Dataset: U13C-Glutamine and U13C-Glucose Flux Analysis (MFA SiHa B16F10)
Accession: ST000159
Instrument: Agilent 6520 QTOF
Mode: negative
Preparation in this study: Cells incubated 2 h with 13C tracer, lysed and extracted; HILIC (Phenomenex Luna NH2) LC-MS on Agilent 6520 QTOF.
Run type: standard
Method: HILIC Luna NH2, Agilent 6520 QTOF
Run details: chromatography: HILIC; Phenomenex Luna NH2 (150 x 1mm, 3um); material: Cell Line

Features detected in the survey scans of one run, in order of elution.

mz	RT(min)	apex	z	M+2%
196.905	34.40	9.3e2	-	-
290.064	34.41	2.0e3	-	-
156.948	34.41	1.7e3	-	-
366.159	34.41	1.1e3	-	-
157.124	34.41	1.1e3	-	-
264.010	34.43	1.0e3	-	-
349.082	34.45	1.1e3	-	-
345.093	34.46	1.5e3	-	-
258.924	34.46	1.5e3	-	-
235.180	34.46	1.1e3	-	-
286.050	34.50	9.4e2	-	-
212.082	34.50	9.3e2	-	-
294.105	34.53	9.3e2	-	-
196.996	34.55	1.5e3	-	-
361.187	34.55	1.0e3	-	-
393.292	34.55	9.3e2	-	-
261.128	34.60	1.1e3	-	-
277.121	34.61	1.5e3	-	-
258.922	34.65	1.1e3	-	-
390.970	34.65	1.0e3	-	-
326.037	34.65	1.0e3	-	-
212.082	34.65	9.5e2	-	-
402.178	34.66	9.2e2	-	-
225.081	34.68	1.5e3	-	-
351.097	34.68	1.3e3	-	-
327.033	34.71	1.8e3	-	-
233.051	34.75	1.8e3	-	-
286.108	34.75	1.5e3	-	-
194.911	34.76	2.3e3	-	-
349.078	34.76	1.0e3	-	-
304.067	34.78	1.2e3	-	-
348.157	34.78	1.0e3	-	-
186.974	34.80	1.1e3	-	-
225.079	34.81	1.4e3	-	-
370.868	34.83	9.3e2	-	-
234.923	34.85	1.3e3	-	-
